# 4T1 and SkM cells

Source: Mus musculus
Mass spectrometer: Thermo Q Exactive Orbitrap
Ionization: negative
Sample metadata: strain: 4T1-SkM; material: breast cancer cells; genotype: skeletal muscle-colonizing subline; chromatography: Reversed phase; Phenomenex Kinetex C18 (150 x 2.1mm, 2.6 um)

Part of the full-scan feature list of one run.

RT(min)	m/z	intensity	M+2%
3.36	146.035	1.4e4	-
3.36	168.031	1.4e4	-
3.36	130.027	1.3e4	-
3.36	196.062	1.3e4	-
3.36	169.051	1.3e4	-
3.36	119.024	1.3e4	-
3.36	146.046	1.2e4	-
3.36	174.041	1.1e4	-
3.36	107.011	1.1e4	-
3.36	142.015	1.0e4	-
3.36	158.035	9.7e3	-
3.36	148.062	9.6e3	-
3.36	144.043	9.5e3	-
3.36	157.015	9.1e3	-
3.36	197.057	9.0e3	-
3.36	188.057	8.7e3	-
3.36	198.041	8.4e3	-
3.36	172.025	8.4e3	-
3.36	108.055	8.1e3	-
3.36	106.003	7.9e3	-
3.36	144.030	7.5e3	-
3.36	163.025	7.1e3	-
3.36	209.058	7.1e3	-
3.36	178.061	7.0e3	-
3.36	132.030	6.8e3	-
3.36	79.029	6.7e3	-
3.36	160.051	6.5e3	-
3.36	148.014	5.9e3	-
3.36	82.016	5.8e3	-
3.36	121.014	5.7e3	-
3.36	136.014	5.5e3	-
3.36	184.026	5.4e3	-
3.36	100.998	5.2e3	-
3.36	67.029	5.1e3	-
3.36	221.058	5.0e3	-
3.36	135.019	4.9e3	-
3.36	208.062	4.8e3	-
3.36	216.089	4.4e3	-
3.36	162.030	4.1e3	-
3.36	201.077	3.2e3	-
3.37	130.040	8.9e4	-
3.37	159.067	4.1e4	-
3.37	171.067	3.8e4	-
3.37	65.013	2.7e4	-
3.37	144.056	1.8e4	-
3.37	89.013	1.7e4	-
3.37	105.044	1.4e4	-
3.37	200.094	1.2e4	-
3.37	160.062	1.1e4	-
3.37	188.093	9.8e3	-
3.37	177.077	9.3e3	-
3.37	167.035	8.9e3	-
3.37	138.030	8.7e3	-
3.37	187.062	7.4e3	-
3.37	162.078	6.3e3	-
3.37	158.071	6.3e3	-
3.37	119.060	6.0e3	-
3.37	214.073	5.8e3	-
3.37	226.084	5.5e3	-
3.37	185.057	5.4e3	-
3.37	190.073	5.2e3	-
3.37	98.011	4.6e3	-
3.37	655.457	4.0e3	-
3.37	229.084	4.0e3	-
3.37	204.089	3.8e3	-
3.37	72.992	3.1e3	-
3.38	136.947	5.3e3	-
3.39	248.080	7.9e4	-
3.39	239.105	6.2e3	-
3.39	134.059	5.8e3	-
3.39	84.019	3.7e3	-
3.39	185.117	3.4e3	-
3.40	445.372	8.2e4	-
3.40	319.241	5.9e4	37
3.40	567.536	4.0e4	-
3.40	351.252	2.9e4	-
3.40	341.223	2.3e4	41
3.40	99.924	1.7e4	-
3.40	343.285	1.4e4	-
3.40	345.282	1.2e4	-
3.40	589.469	1.2e4	-
3.40	523.349	9.2e3	-
3.40	139.937	6.9e3	-
3.40	100.959	5.4e3	-
3.40	146.907	4.3e3	-
3.40	137.966	3.6e3	-
3.40	116.892	2.5e3	-
3.41	757.657	2.9e4	22
3.43	309.280	7.4e4	-
3.43	120.019	4.4e4	-
3.43	161.046	1.8e4	-
3.43	166.015	9.1e3	-
3.43	639.576	5.4e3	-
3.43	155.023	3.9e3	-
3.43	103.002	3.9e3	-
3.43	215.068	3.5e3	-
3.44	156.031	2.0e4	-
3.44	158.010	4.4e3	-
3.45	117.019	2.6e4	-
3.45	183.042	5.5e3	-
